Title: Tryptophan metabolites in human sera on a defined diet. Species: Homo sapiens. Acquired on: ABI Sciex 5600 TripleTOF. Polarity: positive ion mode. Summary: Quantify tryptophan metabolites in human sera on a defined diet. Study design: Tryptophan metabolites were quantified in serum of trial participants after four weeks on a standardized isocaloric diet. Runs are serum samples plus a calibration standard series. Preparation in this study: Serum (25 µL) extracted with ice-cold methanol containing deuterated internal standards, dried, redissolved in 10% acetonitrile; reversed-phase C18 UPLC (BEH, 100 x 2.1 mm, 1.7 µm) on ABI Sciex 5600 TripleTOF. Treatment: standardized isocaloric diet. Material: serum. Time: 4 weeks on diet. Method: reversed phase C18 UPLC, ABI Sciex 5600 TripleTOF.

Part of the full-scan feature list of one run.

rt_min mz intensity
2.11 220.136 2.0e2
2.11 169.078 1.3e2
2.11 147.127 1.1e2
2.11 126.033 1.0e2
2.11 102.101 1.0e2
2.11 293.894 9.8e1
2.11 279.192 8.7e1
2.11 90.955 7.8e1
2.11 156.117 7.4e1
2.11 109.038 7.4e1
2.11 152.086 7.2e1
2.11 155.194 6.7e1
2.11 146.041 6.2e1
2.11 158.171 6.2e1
2.15 167.073 9.5e2
2.15 353.360 8.1e2
2.15 234.045 6.4e2
2.15 258.149 6.3e2
2.15 225.283 6.1e2
2.15 141.972 6.0e2
2.15 160.113 4.1e2
2.15 203.994 4.0e2
2.15 371.147 3.8e2
2.15 155.018 3.8e2
2.15 149.107 3.5e2
2.15 205.109 2.9e2
2.15 171.015 2.8e2
2.15 241.280 2.8e2
2.15 144.081 2.7e2
2.15 187.078 2.5e2
2.15 144.115 2.4e2
2.15 189.027 2.4e2
2.15 171.168 2.2e2
2.15 220.206 2.1e2
2.15 235.195 2.1e2
2.15 335.166 2.1e2
2.15 234.117 2.0e2
2.15 279.126 2.0e2
2.15 165.082 1.9e2
2.15 372.150 1.8e2
2.15 327.119 1.8e2
2.15 153.002 1.8e2
2.15 126.067 1.7e2
2.15 158.134 1.7e2
2.15 126.975 1.6e2
2.15 193.143 1.6e2
2.15 111.971 1.5e2
2.15 127.160 1.5e2
2.15 179.126 1.5e2
2.15 234.010 1.5e2
2.15 161.114 1.4e2
2.15 110.019 1.4e2
2.15 172.116 1.4e2
2.15 217.027 1.3e2
2.15 133.113 1.3e2
2.15 113.143 1.3e2
2.15 369.358 1.2e2
2.15 221.179 1.2e2
2.15 160.151 1.0e2
2.15 125.073 1.0e2
2.15 211.166 9.8e1
2.15 81.038 8.9e1
2.15 151.127 8.9e1
2.15 157.110 8.5e1
2.15 155.122 8.0e1
2.15 138.105 7.4e1
2.15 118.948 5.9e1
2.15 111.089 5.7e1
2.19 91.061 6.3e2
2.19 188.088 6.3e2
2.19 93.077 4.6e2
2.19 175.026 3.7e2
2.19 148.090 3.4e2
2.19 105.078 2.2e2
2.19 381.324 1.9e2
2.19 297.292 1.1e2
2.19 351.344 9.7e1
2.26 273.922 2.0e2
2.26 250.069 1.3e2
2.26 163.129 1.0e2
2.26 113.070 8.4e1
2.26 188.111 6.5e1
2.30 183.132 2.3e2
2.30 371.363 1.1e2
2.30 143.095 8.9e1
2.30 189.976 7.7e1
2.34 247.158 5.9e2
2.34 101.069 2.1e2
2.34 279.166 1.9e2
2.34 335.165 1.6e2
2.34 241.912 1.3e2
2.34 215.041 1.2e2
2.34 88.083 1.2e2
2.34 172.005 9.4e1
2.34 213.914 7.4e1
2.34 197.926 7.0e1
2.38 140.976 8.2e1
2.38 132.021 5.7e1
2.42 243.111 1.6e2
2.42 293.890 1.4e2
